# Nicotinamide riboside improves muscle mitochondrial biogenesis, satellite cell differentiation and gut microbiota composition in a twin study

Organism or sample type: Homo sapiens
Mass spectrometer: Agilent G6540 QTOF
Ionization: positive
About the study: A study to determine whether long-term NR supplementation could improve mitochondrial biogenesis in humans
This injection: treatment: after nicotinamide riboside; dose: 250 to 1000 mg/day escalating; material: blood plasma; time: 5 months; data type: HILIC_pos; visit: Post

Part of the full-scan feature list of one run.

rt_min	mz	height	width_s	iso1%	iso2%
11.51	139.050	7.1e2	24	-	-
11.51	364.308	7.0e2	9	-	-
11.51	228.159	5.8e2	4	-	-
11.51	131.081	5.0e2	12	-	-
11.51	225.194	4.6e2	10	-	-
11.51	572.439	3.9e2	6	-	-
11.51	272.222	3.7e2	5	-	-
11.52	111.055	7.8e2	4	-	-
11.52	272.257	5.6e2	4	-	-
11.52	732.547	4.0e2	76	-	-
11.54	245.194	7.1e2	9	-	-
11.54	429.341	6.0e2	20	-	-
11.54	365.347	5.6e2	5	-	-
11.54	283.179	4.7e2	6	-	-
11.55	168.123	9.7e2	49	-	-
11.55	283.173	3.7e2	7	-	-
11.56	538.535	7.1e2	10	-	-
11.56	251.157	6.5e2	13	-	-
11.56	542.428	4.6e2	8	-	-
11.57	440.379	8.5e2	7	-	-
11.57	182.138	4.7e2	7	-	-
11.57	645.496	4.0e2	26	-	-
11.57	267.227	3.8e2	6	-	-
11.58	313.326	7.2e2	4	-	-
11.58	114.055	6.7e2	14	-	-
11.58	364.304	5.2e2	4	-	-
11.58	280.237	5.1e2	9	-	-
11.58	167.153	5.0e2	7	-	-
11.58	352.324	4.5e2	6	-	-
11.58	133.081	4.0e2	7	-	-
11.58	172.096	4.0e2	7	-	-
11.59	372.275	7.1e2	6	-	-
11.59	300.203	6.1e2	10	-	-
11.59	133.077	4.9e2	7	-	-
11.59	422.354	4.0e2	5	-	-
11.59	514.417	3.8e2	5	-	-
11.60	227.174	1.7e3	10	-	-
11.60	239.147	7.5e2	4	-	-
11.60	199.180	5.3e2	16	-	-
11.60	421.352	5.0e2	18	-	-
11.60	305.268	4.7e2	13	-	-
11.60	924.014	4.5e2	5	-	-
11.60	255.208	3.8e2	7	-	-
11.61	226.122	6.0e2	2	-	-
11.61	498.400	5.5e2	9	-	-
11.61	528.434	5.4e2	5	-	-
11.61	279.159	5.1e2	6	-	-
11.62	226.180	1.6e3	13	-	-
11.62	266.224	8.1e2	12	-	-
11.62	372.348	5.9e2	13	-	-
11.62	629.500	5.1e2	7	-	-
11.62	586.459	3.9e2	7	-	-
11.63	352.319	4.8e2	3	-	-
11.64	572.457	4.5e2	5	-	-
11.64	340.288	4.4e2	9	-	-
11.65	155.117	6.9e2	15	-	-
11.65	107.069	4.6e2	8	-	-
11.65	383.399	4.1e2	36	-	-
11.65	318.313	3.7e2	7	-	-
11.66	440.374	7.1e2	2	-	-
11.66	344.228	4.1e2	17	-	-
11.67	176.144	8.8e2	11	-	-
11.67	214.180	8.0e2	12	-	-
11.67	498.404	6.5e2	7	-	-
11.67	211.170	5.8e2	6	-	-
11.67	676.677	4.6e2	15	-	-
11.67	328.213	4.6e2	5	-	-
11.67	147.054	4.3e2	20	-	-
11.67	116.070	4.3e2	9	-	-
11.67	343.295	4.1e2	13	-	-
11.68	419.316	4.2e2	18	-	-
11.68	226.122	4.2e2	6	-	-
11.68	716.554	4.1e2	21	-	-
11.69	218.078	5.1e2	9	-	-
11.70	225.195	5.1e2	10	-	-
11.70	272.258	5.0e2	34	-	-
11.70	297.239	4.4e2	13	-	-
11.70	169.132	3.7e2	12	-	-
11.71	349.294	5.6e2	18	-	-
11.71	110.059	5.2e2	4	-	-
11.71	167.154	4.0e2	9	-	-
11.72	137.070	8.3e2	4	-	-
11.72	145.076	7.4e2	4	-	-
11.72	245.194	6.2e2	3	-	-
11.73	672.525	6.7e2	31	-	-
11.73	206.188	5.3e2	4	-	-
11.73	153.137	5.0e2	6	-	-
11.73	199.181	4.8e2	10	-	-
11.75	322.285	1.2e3	18	-	-
11.75	251.154	6.5e2	13	-	-
11.75	364.308	6.5e2	10	-	-
11.75	440.382	6.2e2	4	-	-
11.75	150.075	6.2e2	8	-	-
11.75	138.102	5.5e2	9	-	-
11.75	230.174	4.6e2	9	-	-
11.76	262.253	8.1e2	19	-	-
11.76	557.445	7.9e2	23	-	-
11.76	240.196	5.8e2	14	-	-
11.76	256.226	4.9e2	12	-	-
11.76	182.136	4.4e2	13	-	-
11.76	423.355	4.4e2	5	-	-
11.76	673.527	3.9e2	5	-	-
11.76	164.143	3.8e2	12	-	-
11.77	225.124	5.2e2	7	-	-
11.77	356.315	4.8e2	7	-	-
11.77	528.427	4.4e2	10	-	-
11.78	266.222	1.2e3	17	-	-
11.78	223.990	4.9e2	20	-	-
11.78	392.286	4.2e2	10	-	-
11.78	227.210	4.1e2	18	-	-
11.78	454.397	4.1e2	4	-	-
11.78	341.130	4.0e2	12	-	-
11.78	313.329	3.9e2	22	-	-
11.78	528.412	3.8e2	4	-	-
11.78	284.228	3.7e2	4	-	-
11.79	199.129	1.6e3	39	-	-
11.79	462.320	6.8e2	21	-	-
11.79	181.170	5.2e2	21	-	-
11.79	407.336	4.2e2	5	-	-
11.80	351.330	1.1e3	32	-	-
11.80	322.281	8.7e2	4	-	-
11.80	209.164	6.2e2	6	-	-
11.80	200.163	6.0e2	6	-	-
11.80	484.399	5.8e2	9	-	-
11.80	318.027	4.7e2	6	-	-
11.80	708.509	4.3e2	40	-	-
11.81	243.134	6.1e2	9	-	-
11.81	228.230	5.5e2	9	-	-
11.81	629.507	4.1e2	4	-	-
11.81	196.124	3.8e2	6	-	-
11.82	169.086	5.8e2	8	-	-
11.82	306.280	4.3e2	6	-	-
11.82	311.185	4.1e2	31	-	-
11.83	251.183	6.0e2	21	-	-
11.83	280.236	4.7e2	8	-	-
11.83	133.077	4.7e2	3	-	-
11.83	128.143	3.7e2	5	-	-
11.84	208.132	4.5e2	7	-	-
11.84	211.143	4.4e2	11	-	-
11.84	508.547	4.0e2	5	-	-
11.84	602.458	3.8e2	5	-	-
11.84	185.164	3.7e2	5	-	-
11.85	239.150	1.3e3	30	-	-
11.85	234.098	6.9e2	24	-	-
11.85	244.263	4.6e2	8	-	-
11.85	200.129	3.7e2	6	-	-
11.86	300.200	8.6e2	2	-	-
11.86	206.191	7.0e2	12	-	-
11.86	454.374	5.6e2	24	-	-
11.86	297.245	4.3e2	10	-	-
11.86	166.121	4.1e2	7	-	-
11.87	408.331	7.3e2	32	-	-
11.87	306.277	6.4e2	7	-	-
11.87	410.347	5.5e2	15	-	-
11.87	172.096	4.7e2	10	-	-
11.87	252.125	4.5e2	8	-	-
11.87	131.081	4.0e2	21	-	-
11.87	786.199	3.8e2	6	-	-
11.87	147.091	3.8e2	13	-	-
11.88	152.118	1.1e3	6	-	-
11.88	290.286	8.6e2	5	-	-
11.88	124.039	5.6e2	27	-	-
11.88	356.316	4.6e2	5	-	-
11.88	211.170	4.3e2	6	-	-
11.88	149.023	3.9e2	17	-	-
11.90	352.324	6.3e2	14	-	-
11.90	528.430	5.4e2	13	-	-
11.90	394.313	5.3e2	8	-	-
11.90	283.282	4.4e2	28	-	-
11.90	144.137	3.9e2	10	-	-
11.90	149.070	3.8e2	9	-	-
11.91	235.132	4.2e2	12	-	-
11.92	381.342	9.3e2	8	-	-
11.92	114.064	7.2e2	9	-	-
11.92	337.325	7.2e2	19	-	-
11.92	496.341	6.6e2	31	-	-
11.92	422.346	6.4e2	7	-	-
11.92	256.175	5.4e2	10	-	-
11.92	388.256	5.4e2	6	-	-
11.92	394.162	5.3e2	4	-	-
11.92	429.343	5.1e2	7	-	-
11.92	200.164	3.7e2	4	-	-
11.93	378.329	8.9e2	6	-	-
11.93	283.176	7.8e2	8	-	-
11.93	165.111	4.0e2	10	-	-
11.94	372.345	7.3e2	12	-	-
11.95	213.141	6.3e2	7	-	-
11.95	572.463	6.0e2	7	-	-
11.95	406.203	4.8e2	14	-	-
11.96	322.285	1.2e3	35	-	-
11.96	262.252	8.4e2	14	-	-
11.96	547.398	5.7e2	55	-	-
11.96	145.076	4.8e2	10	-	-
11.96	318.024	4.4e2	4	-	-
11.96	470.369	3.9e2	4	-	-
11.96	152.100	3.7e2	4	-	-
11.97	391.342	9.8e2	40	38	-
11.97	347.315	6.7e2	5	-	-
11.97	256.228	4.4e2	16	-	-
11.98	115.086	5.1e2	9	-	-
